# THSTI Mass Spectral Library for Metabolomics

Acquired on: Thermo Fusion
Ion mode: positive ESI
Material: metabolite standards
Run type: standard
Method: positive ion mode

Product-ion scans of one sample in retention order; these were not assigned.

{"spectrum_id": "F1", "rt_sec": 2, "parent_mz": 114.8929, "mass": [69.0698, 72.0806, 74.0964, 79.0542, 96.0807, 97.0650, 97.9510, 114.8927], "ab": [32.4, 100.0, 52.6, 64.5, 47.8, 31.1, 30.1, 36.6]}

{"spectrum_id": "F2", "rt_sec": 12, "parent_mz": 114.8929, "mass": [72.0806, 73.0688, 74.0962, 74.8951, 79.0540, 96.0806], "ab": [100.0, 31.6, 37.6, 31.9, 94.2, 64.1]}

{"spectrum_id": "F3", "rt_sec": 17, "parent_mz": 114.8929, "mass": [54.9708, 62.0041, 69.0698, 72.0807, 74.0964, 79.0541, 96.0806], "ab": [25.1, 32.2, 25.8, 79.0, 44.7, 100.0, 50.5]}

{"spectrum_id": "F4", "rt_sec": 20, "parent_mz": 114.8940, "mass": [72.0806, 74.0597, 74.0963, 77.9909, 79.0541, 96.0807, 97.0650, 111.0955], "ab": [100.0, 37.6, 63.3, 28.8, 90.1, 50.1, 31.1, 28.3]}

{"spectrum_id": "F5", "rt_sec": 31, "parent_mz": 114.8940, "mass": [69.0698, 72.0809, 74.0965, 79.0543, 92.8840, 96.0810, 96.9871, 97.0648, 102.9356, 103.0952], "ab": [32.9, 100.0, 42.9, 88.9, 32.7, 81.9, 32.2, 37.2, 28.0, 32.6]}

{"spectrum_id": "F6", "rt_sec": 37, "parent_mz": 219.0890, "mass": [116.0494, 117.0528, 129.0526, 136.9400, 144.0443, 145.0469, 146.0597, 148.8133, 173.0423, 190.0494, 191.0529], "ab": [3.5, 8.7, 2.1, 15.5, 4.0, 7.5, 4.5, 2.6, 16.9, 20.8, 100.0]}

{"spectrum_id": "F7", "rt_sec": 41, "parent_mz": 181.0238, "mass": [80.0074, 98.9753, 116.9858, 134.9962, 140.0017, 153.0065, 158.0121, 176.0224], "ab": [2.1, 100.0, 53.6, 32.2, 44.3, 4.3, 28.5, 3.4]}

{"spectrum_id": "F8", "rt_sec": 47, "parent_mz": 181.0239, "mass": [98.9753, 116.9858, 134.9962, 140.0016, 158.0121], "ab": [100.0, 59.6, 22.0, 9.3, 6.6]}

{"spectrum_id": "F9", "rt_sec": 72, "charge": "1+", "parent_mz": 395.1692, "mass": [112.8957, 150.0772, 151.0741, 151.0805], "ab": [2.6, 100.0, 11.5, 46.2]}

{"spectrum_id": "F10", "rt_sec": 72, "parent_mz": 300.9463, "mass": [76.9173, 92.9140, 131.9701, 136.9401, 150.0770, 151.0740, 151.0804, 152.0836, 204.7921], "ab": [5.3, 5.2, 5.3, 32.7, 100.0, 27.4, 73.1, 11.3, 5.0]}

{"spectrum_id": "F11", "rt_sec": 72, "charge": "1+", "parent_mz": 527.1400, "mass": [112.8956, 283.0506, 301.0515, 319.0630], "ab": [2.9, 100.0, 10.6, 2.3]}

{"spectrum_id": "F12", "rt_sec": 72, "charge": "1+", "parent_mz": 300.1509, "mass": [136.9401, 150.0772, 151.0741, 151.0805], "ab": [2.2, 100.0, 20.8, 64.4]}
